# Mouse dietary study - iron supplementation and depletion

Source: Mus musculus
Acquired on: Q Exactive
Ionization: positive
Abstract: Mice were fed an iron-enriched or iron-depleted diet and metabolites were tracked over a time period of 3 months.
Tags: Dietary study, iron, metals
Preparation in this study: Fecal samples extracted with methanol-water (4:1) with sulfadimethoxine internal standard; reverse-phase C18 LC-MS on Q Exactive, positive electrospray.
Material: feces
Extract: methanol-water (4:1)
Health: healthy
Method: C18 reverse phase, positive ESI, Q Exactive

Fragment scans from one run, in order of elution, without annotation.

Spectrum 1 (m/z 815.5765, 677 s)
111.080 201;
125.096 174;
165.022 175;
184.989 172;
190.031 223;
237.037 999;
335.218 385;
489.357 260;
503.337 807;
549.264 232

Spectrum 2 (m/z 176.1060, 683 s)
82.053 68;
93.045 40;
94.053 134;
95.061 35;
108.069 45;
109.040 22;
134.071 446;
135.079 999;
153.090 42;
176.106 412

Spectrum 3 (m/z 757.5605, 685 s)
83.086 25;
91.925 26;
250.073 24;
254.305 22;
279.024 21;
331.225 24;
349.236 114;
431.311 114;
703.920 25;
757.563 999

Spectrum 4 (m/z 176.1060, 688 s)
82.053 66;
93.045 38;
94.053 122;
95.061 35;
108.069 42;
109.040 24;
134.072 419;
135.079 999;
153.090 44;
176.106 437

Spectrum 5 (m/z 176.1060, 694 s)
82.053 63;
93.045 41;
94.053 138;
95.061 38;
108.069 46;
109.040 25;
134.072 459;
135.079 999;
153.090 40;
176.106 399

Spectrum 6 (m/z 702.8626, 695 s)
90.977 391;
158.964 473;
226.952 999;
294.939 56;
362.927 191;
430.914 44

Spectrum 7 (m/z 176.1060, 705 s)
82.053 58;
93.045 43;
94.053 145;
95.061 33;
108.069 42;
109.040 27;
134.072 451;
135.079 999;
153.090 36;
176.106 391

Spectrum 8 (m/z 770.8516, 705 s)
90.977 340;
158.964 519;
226.952 999;
294.940 47;
362.927 206;
430.915 89

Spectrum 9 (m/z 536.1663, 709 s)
91.058 96;
149.045 144;
167.056 279;
221.084 30;
223.064 42;
225.043 46;
239.095 78;
281.051 105;
283.031 65;
299.062 999;
344.977 161;
359.029 89;
415.037 123;
503.108 39

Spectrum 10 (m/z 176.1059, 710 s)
82.053 54;
93.045 39;
94.053 136;
95.061 32;
108.069 40;
109.040 27;
134.072 448;
135.079 999;
153.090 42;
176.106 402

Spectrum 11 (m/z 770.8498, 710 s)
90.977 339;
158.964 544;
226.952 999;
294.940 65;
362.926 203;
430.915 85

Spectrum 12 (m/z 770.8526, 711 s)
90.977 360;
158.964 494;
226.952 999;
294.939 58;
362.927 200;
430.915 97

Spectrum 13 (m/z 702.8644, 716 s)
90.977 433;
158.964 558;
226.952 999;
294.939 57;
362.927 169;
430.914 49

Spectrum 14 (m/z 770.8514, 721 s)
90.977 358;
158.964 488;
226.952 999;
294.940 50;
362.926 211;
430.914 93

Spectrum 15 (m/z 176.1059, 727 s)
82.053 61;
93.045 41;
94.053 139;
95.061 33;
108.069 44;
109.040 24;
134.071 431;
135.079 999;
153.090 43;
176.106 413

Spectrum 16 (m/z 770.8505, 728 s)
90.977 372;
158.964 528;
226.952 999;
294.939 55;
362.927 207;
430.914 94

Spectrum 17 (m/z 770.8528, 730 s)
90.977 356;
158.964 526;
226.952 999;
294.940 47;
362.927 225;
430.914 87

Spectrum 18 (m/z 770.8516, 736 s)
90.977 332;
158.964 519;
226.952 999;
294.939 60;
362.927 241;
430.915 110

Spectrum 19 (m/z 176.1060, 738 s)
82.053 56;
93.045 44;
94.053 145;
95.061 36;
108.069 45;
109.040 22;
134.071 471;
135.079 999;
153.090 39;
176.106 387

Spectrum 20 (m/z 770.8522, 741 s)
90.977 363;
158.964 505;
226.952 999;
294.939 54;
362.926 206;
430.914 89

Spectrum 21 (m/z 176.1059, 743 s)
82.053 58;
93.045 43;
94.053 141;
95.061 33;
108.069 44;
109.040 26;
134.071 455;
135.079 999;
153.090 40;
176.106 417

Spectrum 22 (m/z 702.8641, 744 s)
90.977 400;
158.964 507;
226.952 999;
294.939 60;
362.927 178;
430.914 54

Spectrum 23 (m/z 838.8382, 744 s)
90.977 291;
158.964 458;
226.952 999;
294.939 60;
362.927 235;
430.914 179;
498.902 21

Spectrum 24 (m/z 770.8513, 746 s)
90.977 328;
158.964 525;
226.952 999;
294.939 51;
362.927 214;
430.914 85

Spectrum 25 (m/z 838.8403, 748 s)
90.977 290;
158.964 483;
226.952 999;
294.939 60;
362.927 264;
430.914 175

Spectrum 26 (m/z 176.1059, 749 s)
82.053 56;
93.045 35;
94.053 128;
95.061 30;
108.069 43;
109.040 23;
134.072 421;
135.079 999;
153.090 45;
176.106 423

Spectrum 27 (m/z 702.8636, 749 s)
90.977 371;
158.964 546;
226.952 999;
294.939 56;
362.926 198;
430.915 53

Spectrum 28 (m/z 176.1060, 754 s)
82.053 59;
93.045 40;
94.053 135;
95.061 29;
108.069 42;
109.040 23;
134.072 423;
135.079 999;
153.090 40;
176.106 409

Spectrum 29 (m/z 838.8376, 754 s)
90.977 316;
158.964 498;
226.952 999;
294.939 56;
362.927 266;
430.914 206

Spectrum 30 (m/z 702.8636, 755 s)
90.977 408;
158.964 528;
226.952 999;
294.940 50;
362.927 180;
430.914 51
